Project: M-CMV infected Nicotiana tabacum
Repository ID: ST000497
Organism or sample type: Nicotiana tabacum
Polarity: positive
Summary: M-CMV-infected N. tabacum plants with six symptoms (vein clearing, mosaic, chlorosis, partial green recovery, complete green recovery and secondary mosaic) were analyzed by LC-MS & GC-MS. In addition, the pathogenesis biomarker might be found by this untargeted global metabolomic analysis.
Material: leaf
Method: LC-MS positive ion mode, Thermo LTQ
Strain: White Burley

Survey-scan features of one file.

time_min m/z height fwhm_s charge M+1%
5.67 871.8 2.7e5 13 1 53
5.67 536.2 1.6e5 2 - -
5.67 699.7 1.4e5 17 - -
5.67 537.3 9.6e4 2 - -
5.69 412.3 7.4e4 3 - -
5.69 797.8 6.4e4 3 1 50
5.70 785.8 9.4e4 3 1 53
5.71 721.8 7.2e4 14 - -
5.72 829.8 2.2e5 2 1 37
5.72 601.6 7.2e4 2 - -
5.72 915.9 6.4e4 4 1 53
5.72 256.4 3.5e5 2 1 17
5.72 306.2 1.4e5 2 1 19
5.72 289.3 9.8e4 2 1 21
5.72 873.9 7.2e4 12 - -
5.75 887.8 1.4e5 17 1 60
5.75 975.7 7.3e4 3 1 59
5.75 783.8 6.2e4 4 - -
5.76 282.5 1.8e5 2 1 21
5.77 681.9 1.9e5 3 - -
5.77 630.5 1.1e5 3 - -
5.77 421.2 9.3e4 3 1 28
5.77 948.7 8.4e4 3 1 73
5.77 772.3 7.9e4 3 1 46
5.77 631.6 7.3e4 3 - -
5.77 761.8 7.0e4 3 1 42
5.77 348.2 4.2e6 2 1 19
5.77 353.4 3.3e6 2 1 19
5.77 683.0 2.6e6 2 1 32
5.77 331.2 5.4e5 2 1 23
5.77 949.1 9.7e4 2 1 77
5.77 313.5 8.8e4 2 1 28
5.77 635.7 8.5e4 3 1 42
5.77 909.8 7.8e4 11 - -
5.79 614.3 1.6e5 5 1 40
5.79 777.9 1.5e5 6 - -
5.81 379.5 7.6e4 2 1 20
5.83 756.7 5.3e5 4 1 45
5.83 778.8 2.5e5 4 1 51
5.83 504.4 7.3e4 2 1 33
5.84 941.9 8.5e4 6 - -
5.85 228.3 7.1e4 2 1 23
5.86 771.8 2.8e5 4 1 47
5.86 766.5 1.3e5 3 1 39
5.86 714.6 6.8e4 4 1 48
5.87 782.7 4.1e5 4 1 48
5.87 804.8 1.4e5 4 1 60
5.87 813.8 2.3e5 3 1 54
5.87 660.4 6.3e4 2 1 50
5.88 518.3 1.4e5 2 1 33
5.88 935.9 6.6e4 6 1 78
5.91 754.6 8.1e4 7 1 52
5.93 551.5 8.7e4 2 1 40
5.93 674.5 8.7e4 2 1 42
5.93 811.8 1.2e5 3 1 51
5.93 568.6 7.8e4 2 - -
5.96 679.8 1.2e5 4 - -
5.96 685.7 1.1e5 3 1 49
5.96 806.8 6.6e4 3 1 80
5.97 663.6 6.4e5 3 1 43
5.97 284.4 3.5e5 2 1 20
5.97 680.4 3.4e5 3 1 32
5.97 939.9 2.1e5 6 1 59
5.97 784.7 1.2e5 3 1 41
5.97 96.0 1.2e5 7 - -
5.97 961.8 7.7e4 4 1 74
5.97 381.5 6.5e4 2 - -
5.99 688.5 1.1e5 3 1 49
6.00 792.4 2.1e6 3 1 41
6.00 391.2 3.8e5 2 1 29
6.00 613.7 1.6e5 3 1 34
6.00 413.5 7.0e4 2 1 35
6.01 791.7 1.6e5 4 - -
6.01 934.3 9.4e4 4 - -
6.01 797.8 2.2e6 4 1 44
6.02 770.6 1.3e5 3 - -
6.02 388.1 8.8e4 2 1 29
6.03 739.0 4.2e6 2 1 32
6.03 376.2 3.9e6 2 1 20
6.03 381.4 2.7e6 2 1 23
6.03 359.3 4.8e5 2 1 22
6.03 341.5 8.0e4 2 1 21
6.04 714.4 1.9e5 4 1 47
6.05 782.6 4.0e5 8 1 55
6.05 770.4 1.3e5 5 - -
6.06 775.8 8.4e5 2 1 43
6.06 602.4 6.3e5 2 1 34
6.06 700.5 2.2e5 5 1 48
6.06 771.6 1.0e5 3 1 42
6.07 607.6 3.4e5 3 1 49
6.07 736.9 2.7e5 5 - -
6.07 801.8 1.0e6 3 1 47
6.07 907.6 8.1e4 3 1 85
6.08 704.9 9.4e4 2 - -
6.08 593.6 7.5e4 2 1 43
6.08 998.0 7.4e4 3 1 48
6.08 877.0 7.3e4 3 1 77
6.09 86.8 2.3e5 2 - -
6.09 796.5 1.6e5 5 - -
6.09 705.9 1.3e5 3 1 55
6.09 375.5 1.2e5 2 - -
6.09 923.9 1.1e5 2 1 46
6.09 787.9 1.0e5 6 - -
6.09 951.8 7.5e4 3 1 54
6.09 210.2 7.2e4 2 - -
6.09 887.7 6.6e4 5 1 54
6.09 619.7 6.6e4 3 - -
6.09 849.0 6.5e4 2 - -
6.10 965.9 2.4e5 2 1 60
6.10 935.8 9.9e4 2 1 60
6.10 997.1 7.3e4 3 - -
6.11 810.5 2.8e6 2 - -
6.11 417.5 8.0e5 3 1 31
6.11 410.4 1.0e5 4 - -
6.12 395.3 1.5e7 2 1 24
6.12 805.7 1.1e7 3 - -
6.12 811.2 1.1e7 2 1 40
6.12 803.8 5.5e5 3 - -
6.12 412.0 3.2e5 3 1 26
6.12 411.5 2.3e5 4 - -
6.12 826.5 2.0e5 2 1 41
6.12 411.1 1.7e5 3 - -
6.12 409.5 1.1e5 2 - -
6.12 815.7 6.9e4 2 1 42
6.12 714.4 1.6e5 3 - -
6.12 825.8 7.8e4 2 - -
6.13 394.7 1.9e6 3 - -
6.14 610.3 1.6e5 3 1 56
6.15 612.3 6.6e4 3 - -
6.16 965.8 2.9e5 3 1 54
6.16 700.5 2.3e5 9 1 47
6.16 589.6 2.2e5 3 1 47
6.16 546.4 1.1e5 2 1 33
6.16 960.4 7.6e4 6 1 63
6.17 608.5 3.4e5 4 1 34
6.17 906.2 8.9e4 6 1 87
6.19 699.8 8.5e4 9 - -
6.22 160.9 7.9e4 10 - -
6.22 798.5 6.7e4 6 1 59
6.23 931.8 3.9e5 2 1 53
6.23 926.5 2.3e5 2 1 36
6.23 409.3 6.7e4 3 1 34
6.25 742.5 6.1e4 3 - -
6.26 885.7 1.2e5 10 1 67
6.26 702.5 6.9e4 3 1 41
6.27 773.8 1.9e5 4 1 51
6.28 768.4 4.6e5 3 1 42
6.31 86.9 1.0e5 13 - -
6.33 95.6 1.1e5 2 - -
6.33 198.9 8.3e4 14 - -
6.35 205.1 6.4e4 13 1 23
6.35 181.9 9.5e4 8 - -
6.37 96.8 1.1e6 14 1 4
6.39 95.8 1.7e5 5 - -
6.43 195.8 2.3e5 19 - -
6.43 198.1 7.3e4 39 - -
6.46 116.0 1.3e5 22 - -
6.46 180.1 9.3e4 25 - -
6.46 304.1 8.6e4 44 - -
6.50 95.9 1.1e5 4 - -
